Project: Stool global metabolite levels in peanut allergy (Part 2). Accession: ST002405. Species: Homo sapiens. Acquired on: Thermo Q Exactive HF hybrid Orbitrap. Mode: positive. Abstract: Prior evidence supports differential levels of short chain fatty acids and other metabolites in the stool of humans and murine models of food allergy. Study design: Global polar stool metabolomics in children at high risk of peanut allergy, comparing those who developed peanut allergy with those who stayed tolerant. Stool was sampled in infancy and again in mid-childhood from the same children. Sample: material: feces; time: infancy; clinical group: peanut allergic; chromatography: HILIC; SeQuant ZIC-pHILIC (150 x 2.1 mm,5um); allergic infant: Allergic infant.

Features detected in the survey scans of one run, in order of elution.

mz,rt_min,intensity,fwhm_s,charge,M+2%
442.237,7.03,1.5e5,18,-,-
303.165,7.03,1.3e5,8,-,-
107.875,7.03,1.2e5,8,-,-
402.211,7.06,4.1e5,21,-,-
137.074,7.06,3.6e5,11,-,-
164.092,7.06,3.0e5,13,-,-
166.108,7.06,2.7e5,19,-,-
218.114,7.06,2.6e5,27,-,-
373.145,7.06,2.0e5,8,-,-
159.113,7.06,1.9e5,32,-,-
369.148,7.06,1.7e5,31,-,-
459.230,7.06,1.5e5,13,-,-
517.207,7.06,1.4e5,18,-,-
413.205,7.09,6.3e5,17,-,-
511.220,7.09,3.9e5,43,-,-
334.114,7.09,2.1e5,39,-,-
420.160,7.09,2.0e5,18,-,-
470.227,7.09,1.8e5,13,-,-
74.061,7.09,1.7e5,18,-,-
91.055,7.09,1.7e5,21,-,-
539.218,7.09,1.4e5,5,-,-
592.262,7.09,1.2e5,8,-,-
129.105,7.11,5.8e5,21,-,-
402.207,7.11,4.9e5,21,-,-
120.066,7.11,4.7e5,44,-,-
149.060,7.11,3.8e5,19,-,-
241.155,7.11,3.8e5,15,-,-
131.050,7.11,3.5e5,8,-,-
532.199,7.11,3.0e5,40,1,-
270.146,7.11,1.4e5,11,-,-
312.151,7.11,1.3e5,11,-,-
240.134,7.11,1.3e5,23,-,-
264.144,7.11,1.3e5,12,-,-
374.104,7.11,1.2e5,19,-,-
333.175,7.11,1.2e5,15,-,-
184.118,7.14,8.1e5,19,-,-
202.091,7.14,7.2e5,32,-,-
303.127,7.14,4.7e5,15,-,-
302.155,7.14,4.0e5,39,-,-
306.107,7.14,4.0e5,40,1,-
451.245,7.14,3.8e5,26,-,-
188.111,7.14,3.3e5,36,-,-
164.074,7.14,3.1e5,16,-,-
359.267,7.14,2.4e5,20,-,-
396.174,7.14,2.3e5,13,-,-
239.100,7.14,2.0e5,15,-,-
164.068,7.14,1.8e5,10,-,-
236.184,7.14,1.8e5,21,-,-
214.091,7.14,1.5e5,13,-,-
90.092,7.14,1.5e5,10,-,-
130.087,7.14,1.4e5,16,-,-
166.050,7.17,4.0e5,21,-,-
334.111,7.17,2.8e5,21,-,-
107.050,7.17,2.5e5,24,-,-
385.170,7.17,1.9e5,24,-,-
179.082,7.17,1.8e5,10,-,-
245.112,7.17,1.6e5,13,-,-
160.061,7.17,1.6e5,19,-,-
178.072,7.17,1.6e5,16,-,-
358.187,7.17,1.2e5,14,-,-
417.197,7.17,1.2e5,15,-,-
218.103,7.17,1.2e5,5,-,-
363.139,7.20,8.0e5,21,-,-
363.143,7.20,7.7e5,21,-,-
205.119,7.20,7.4e5,33,1,-
159.028,7.20,6.9e5,20,-,-
227.166,7.20,6.6e5,22,-,-
242.114,7.20,3.2e5,32,-,-
273.085,7.20,2.5e5,12,-,-
144.102,7.20,2.2e5,29,-,-
349.161,7.20,1.9e5,7,-,-
251.131,7.20,1.7e5,23,-,-
354.283,7.20,1.7e5,10,-,-
312.153,7.20,1.6e5,12,-,-
213.087,7.20,1.4e5,23,-,-
180.136,7.20,1.4e5,16,-,-
222.076,7.20,1.4e5,13,-,-
465.195,7.20,1.3e5,10,-,-
287.161,7.20,1.3e5,8,-,-
136.665,7.20,1.3e5,15,-,-
589.222,7.20,1.2e5,16,-,-
137.427,7.20,1.2e5,13,-,-
283.118,7.20,1.2e5,12,-,-
156.066,7.20,1.2e5,16,-,-
137.016,7.22,6.7e5,20,-,-
154.073,7.22,6.0e5,21,-,-
353.155,7.22,2.4e5,20,-,-
273.083,7.22,2.4e5,15,-,-
359.263,7.22,2.3e5,32,-,-
243.135,7.22,2.2e5,16,-,-
390.164,7.22,2.1e5,33,-,-
232.118,7.22,2.1e5,18,-,-
501.241,7.22,2.0e5,49,-,-
369.152,7.22,1.9e5,16,-,-
496.239,7.22,1.8e5,15,-,-
428.188,7.22,1.3e5,12,-,-
174.076,7.25,6.5e5,24,-,-
451.249,7.25,3.6e5,28,1,-
272.123,7.25,2.4e5,33,-,-
173.100,7.25,1.6e5,10,-,-
323.145,7.25,1.4e5,10,-,-
225.088,7.25,1.2e5,11,-,-
300.117,7.28,1.7e5,6,-,-
123.040,7.28,1.5e5,15,-,-
114.055,7.31,6.2e5,21,-,-
138.030,7.31,2.5e5,5,-,-
164.067,7.31,2.0e5,21,-,-
476.182,7.31,1.6e5,22,-,-
374.187,7.31,1.5e5,21,-,-
229.101,7.31,1.4e5,18,-,-
245.114,7.31,1.2e5,18,-,-
186.113,7.33,6.1e5,20,-,-
114.055,7.33,5.7e5,20,-,-
189.087,7.33,4.9e5,19,-,-
224.092,7.33,4.3e5,30,-,-
239.051,7.33,4.1e5,23,-,-
173.092,7.33,3.4e5,36,-,-
248.125,7.33,3.4e5,31,-,-
390.168,7.33,1.8e5,12,-,-
171.150,7.33,1.5e5,17,-,-
104.071,7.35,3.9e5,41,-,-
208.118,7.35,3.9e5,16,-,-
235.120,7.35,3.9e5,56,-,-
374.140,7.35,3.6e5,37,-,-
188.092,7.35,2.7e5,19,-,-
160.097,7.35,2.4e5,17,-,-
175.108,7.35,2.4e5,28,-,-
173.101,7.35,2.4e5,15,-,-
214.120,7.35,1.6e5,33,-,-
392.146,7.35,1.6e5,17,-,-
227.139,7.35,1.5e5,16,-,-
239.100,7.35,1.4e5,23,-,-
211.133,7.35,1.3e5,20,-,-
208.118,7.39,5.1e5,10,-,-
239.053,7.39,3.9e5,21,-,-
248.123,7.39,3.1e5,31,-,-
363.123,7.39,2.9e5,8,-,-
268.130,7.39,2.8e5,18,-,-
214.091,7.39,1.9e5,16,-,-
227.919,7.39,1.4e5,13,-,-
151.097,7.39,1.4e5,11,-,-
100.076,7.39,1.3e5,16,-,-
144.102,7.39,1.2e5,9,-,-
217.062,7.39,1.2e5,20,-,-
248.165,7.41,5.3e5,20,-,-
282.118,7.41,2.7e5,18,-,-
277.084,7.41,2.2e5,25,-,-
213.066,7.41,1.6e5,18,-,-
259.128,7.41,1.2e5,13,-,-
132.074,7.43,5.2e5,6,-,-
206.102,7.43,5.2e5,26,-,-
248.163,7.43,4.9e5,20,-,-
213.087,7.43,3.5e5,23,-,-
209.092,7.43,2.9e5,21,-,-
148.097,7.43,2.4e5,15,-,-
277.086,7.43,1.5e5,26,-,-
182.067,7.43,1.4e5,8,-,-
183.077,7.43,1.3e5,15,-,-
354.285,7.43,1.3e5,20,-,-
415.217,7.45,5.3e5,14,1,-
268.139,7.45,4.9e5,12,-,-
188.092,7.45,2.4e5,7,-,-
144.982,7.45,2.2e5,26,-,-
411.190,7.45,2.0e5,15,-,-
140.071,7.45,1.9e5,7,-,-
447.211,7.45,1.8e5,21,-,-
240.142,7.45,1.5e5,7,-,-
134.109,7.45,1.5e5,6,-,-
538.249,7.45,1.2e5,17,-,-
215.103,7.48,7.8e5,30,-,-
217.155,7.48,7.8e5,18,1,-
246.144,7.48,6.3e5,40,1,-
457.195,7.48,5.3e5,36,-,-
415.220,7.48,4.8e5,14,1,-
268.141,7.48,3.6e5,13,-,-
213.099,7.48,3.4e5,36,-,-
92.111,7.48,3.1e5,5,-,-
254.132,7.48,2.9e5,23,-,-
282.121,7.48,2.3e5,18,-,-
317.135,7.48,1.8e5,18,-,-
219.123,7.48,1.4e5,7,-,-
185.092,7.48,1.3e5,10,-,-
459.243,7.48,1.3e5,8,-,-
156.077,7.48,1.3e5,4,-,-
211.134,7.48,1.2e5,18,-,-
312.167,7.48,1.2e5,5,-,-
217.097,7.50,4.1e5,10,-,-
411.185,7.50,1.9e5,18,-,-
312.109,7.50,1.5e5,24,-,-
126.067,7.50,1.4e5,8,-,-
377.190,7.50,1.4e5,17,-,-
538.255,7.50,1.3e5,6,-,-
303.153,7.52,6.6e5,14,1,-
246.146,7.52,5.6e5,37,-,-
272.125,7.52,2.4e5,36,-,-
81.053,7.52,2.1e5,8,-,-
361.206,7.52,1.2e5,12,-,-
73.029,7.52,1.2e5,20,-,-
170.082,7.52,1.2e5,13,-,-
584.290,7.55,4.7e5,9,-,-
188.111,7.55,3.9e5,13,-,-
206.103,7.55,3.6e5,8,-,-
363.193,7.55,3.2e5,15,-,-
120.081,7.55,3.0e5,8,-,-
447.206,7.55,2.7e5,10,-,-
216.143,7.55,2.2e5,7,-,-
140.071,7.55,2.1e5,10,-,-
139.018,7.55,1.9e5,49,-,-
312.112,7.55,1.6e5,24,-,-
458.194,7.55,1.6e5,20,-,-
217.176,7.55,1.5e5,45,-,-
199.071,7.55,1.4e5,20,-,-
132.077,7.55,1.4e5,15,-,-
139.098,7.55,1.3e5,14,-,-
213.077,7.55,1.2e5,9,-,-
300.343,7.58,7.3e5,17,-,-
303.156,7.58,5.6e5,13,-,-
217.097,7.58,5.2e5,26,-,-
131.742,7.58,5.1e5,10,3,-
132.464,7.58,4.4e5,11,-,-
300.338,7.58,3.9e5,10,-,-
317.133,7.58,2.3e5,22,-,-
123.041,7.58,1.9e5,14,-,-
374.190,7.58,1.6e5,23,-,-
214.091,7.58,1.6e5,9,-,-
204.087,7.58,1.5e5,8,-,-
74.061,7.58,1.4e5,11,-,-
266.124,7.58,1.4e5,17,-,-
367.117,7.58,1.3e5,8,-,-
253.079,7.58,1.3e5,11,-,-
454.302,7.58,1.2e5,25,-,-
221.092,7.61,5.1e5,23,-,-
209.092,7.61,4.9e5,20,-,-
501.236,7.61,2.5e5,27,-,-
86.083,7.61,1.9e5,10,-,-
132.435,7.61,1.6e5,18,-,-
198.076,7.61,1.3e5,14,-,-
360.201,7.63,4.9e5,23,-,-
217.155,7.63,2.7e5,9,-,-
631.328,7.63,2.5e5,10,1,-
86.111,7.63,2.1e5,17,-,-
132.124,7.63,1.4e5,11,-,-
457.191,7.66,5.7e5,34,-,-
132.047,7.66,3.1e5,20,-,-
138.116,7.66,2.8e5,19,-,-
132.085,7.66,2.2e5,14,-,-
347.190,7.66,2.2e5,17,-,-
163.133,7.66,2.2e5,14,-,-
588.289,7.66,2.0e5,12,-,-
229.144,7.66,1.9e5,19,-,-
256.153,7.66,1.8e5,9,-,-
212.104,7.66,1.7e5,14,-,-
132.132,7.66,1.6e5,11,-,-
215.114,7.66,1.5e5,11,-,-
132.118,7.69,3.7e5,13,-,-
114.092,7.69,3.6e5,22,-,-
132.157,7.69,3.3e5,20,-,-
226.119,7.69,2.6e5,10,-,-
358.319,7.69,2.1e5,22,-,-
651.310,7.69,1.9e5,16,-,-
347.193,7.69,1.9e5,14,-,-
340.173,7.69,1.9e5,14,-,-
384.146,7.69,1.9e5,8,-,-
354.283,7.69,1.6e5,21,-,-
266.125,7.69,1.6e5,14,-,-
303.166,7.69,1.4e5,11,-,-
132.076,7.71,7.4e5,9,-,-
150.078,7.71,6.0e5,17,-,-
144.102,7.71,1.9e5,28,-,-
194.048,7.71,1.7e5,14,-,-
523.248,7.71,1.4e5,17,-,-
373.254,7.71,1.3e5,21,-,-
444.216,7.74,6.6e5,79,-,-
363.123,7.74,5.6e5,18,1,-
134.081,7.74,3.8e5,27,-,-
543.273,7.74,2.7e5,21,-,-
390.210,7.74,2.1e5,21,-,-
186.076,7.74,2.1e5,6,-,-
194.049,7.74,2.1e5,14,-,-
256.130,7.74,2.1e5,13,-,-
279.135,7.74,1.8e5,29,-,-
240.206,7.74,1.7e5,17,-,-
136.997,7.74,1.7e5,24,-,-
327.154,7.74,1.5e5,13,-,-
193.123,7.74,1.4e5,12,-,-
363.120,7.76,7.7e5,18,1,-
429.200,7.76,7.0e5,16,1,-
365.212,7.76,5.9e5,27,-,-
209.093,7.76,5.1e5,12,-,-
441.236,7.76,3.2e5,11,-,-
256.128,7.76,2.5e5,13,-,-
414.204,7.76,2.4e5,50,-,-
190.108,7.76,2.2e5,14,-,-
229.143,7.76,2.1e5,27,-,-
169.097,7.76,2.0e5,22,-,-
118.050,7.76,1.9e5,14,-,-
427.200,7.76,1.8e5,8,-,-
117.074,7.76,1.7e5,6,-,-
162.113,7.76,1.5e5,8,-,-
124.040,7.76,1.5e5,17,-,-
379.173,7.76,1.4e5,6,-,-
178.061,7.76,1.4e5,6,-,-
479.223,7.76,1.3e5,18,-,-
187.132,7.76,1.2e5,16,-,-
294.119,7.79,7.9e5,13,1,-
227.166,7.79,7.8e5,9,1,-
150.078,7.79,6.5e5,16,-,-
365.216,7.79,4.0e5,24,-,-
204.087,7.79,3.5e5,20,-,-
226.291,7.79,3.2e5,8,-,-
506.232,7.79,2.7e5,9,-,-
198.196,7.79,2.7e5,9,-,-
470.222,7.79,2.7e5,14,-,-
242.114,7.79,2.5e5,9,-,-
669.307,7.79,2.4e5,8,-,-
204.106,7.79,2.3e5,13,-,-
276.107,7.79,2.0e5,11,-,-
330.164,7.79,1.9e5,20,-,-
241.156,7.79,1.9e5,29,-,-
240.208,7.79,1.5e5,19,-,-
810.388,7.79,1.4e5,8,-,-
131.118,7.79,1.3e5,21,-,-
565.258,7.79,1.3e5,9,-,-
294.117,7.82,7.7e5,13,1,-
696.317,7.82,7.7e5,8,-,-
268.130,7.82,7.6e5,9,1,-
585.293,7.82,7.0e5,11,1,-
245.131,7.82,4.2e5,14,-,-
431.215,7.82,3.8e5,18,-,-
476.181,7.82,3.5e5,13,-,-
70.066,7.82,3.3e5,16,-,-
84.044,7.82,3.0e5,8,-,-
204.106,7.82,3.0e5,8,-,-
104.071,7.82,2.6e5,5,-,-
227.068,7.82,2.3e5,8,-,-
354.165,7.82,2.2e5,14,-,-
346.138,7.82,2.2e5,11,-,-
445.217,7.82,1.9e5,6,-,-
186.113,7.82,1.9e5,22,-,-
610.283,7.82,1.9e5,10,-,-
181.097,7.82,1.8e5,17,-,-
358.072,7.82,1.8e5,19,-,-
239.112,7.82,1.8e5,8,-,-
374.189,7.82,1.6e5,14,-,-
639.298,7.82,1.6e5,9,-,-
345.184,7.82,1.6e5,16,-,-
226.355,7.82,1.6e5,9,-,-
227.854,7.82,1.4e5,9,-,-
502.184,7.82,1.4e5,5,-,-
280.140,7.84,8.3e5,18,-,-
701.276,7.84,5.7e5,11,1,-
440.219,7.84,4.6e5,17,-,-
268.128,7.84,4.6e5,11,1,-
544.260,7.84,4.2e5,11,1,-
619.315,7.84,4.0e5,10,-,-
160.097,7.84,3.7e5,13,-,-
431.211,7.84,3.5e5,18,-,-
232.129,7.84,3.3e5,26,-,-
70.066,7.84,2.8e5,89,-,-
276.154,7.84,2.6e5,14,-,-
226.979,7.84,2.2e5,13,-,-
227.226,7.84,2.2e5,11,-,-
268.113,7.84,2.0e5,8,-,-
130.076,7.84,1.9e5,6,-,-
227.138,7.84,1.9e5,8,-,-
227.042,7.87,8.2e5,7,1,-
141.005,7.87,4.5e5,8,-,-
357.146,7.87,4.5e5,6,-,-
141.464,7.87,3.7e5,6,-,-
388.169,7.87,3.1e5,11,-,-
186.113,7.87,3.0e5,13,-,-
258.109,7.87,2.7e5,8,-,-
225.098,7.87,2.6e5,26,-,-
258.107,7.87,2.5e5,11,-,-
330.167,7.87,2.4e5,10,-,-
171.149,7.87,2.3e5,7,-,-
581.259,7.87,2.1e5,8,-,-
250.087,7.87,1.8e5,6,-,-
374.153,7.89,4.4e5,10,-,-
147.077,7.89,4.0e5,8,-,-
261.146,7.89,3.9e5,13,-,-
183.076,7.89,3.7e5,5,-,-
385.170,7.89,3.6e5,25,-,-
401.205,7.89,3.6e5,11,-,-
375.174,7.89,3.4e5,8,-,-
106.050,7.89,3.0e5,6,-,-
88.040,7.89,2.7e5,6,-,-
375.178,7.89,2.6e5,11,-,-
158.082,7.89,2.6e5,11,-,-
388.173,7.89,2.5e5,11,-,-
340.149,7.89,2.4e5,6,-,-
167.057,7.89,2.1e5,10,-,-
236.184,7.89,1.9e5,14,-,-
493.207,7.89,1.8e5,7,-,-
132.066,7.89,1.8e5,10,-,-
234.148,7.92,4.6e5,19,1,-
413.164,7.92,4.2e5,13,-,-
261.143,7.92,4.2e5,11,-,-
141.083,7.92,4.0e5,8,-,-
122.071,7.92,3.6e5,11,-,-
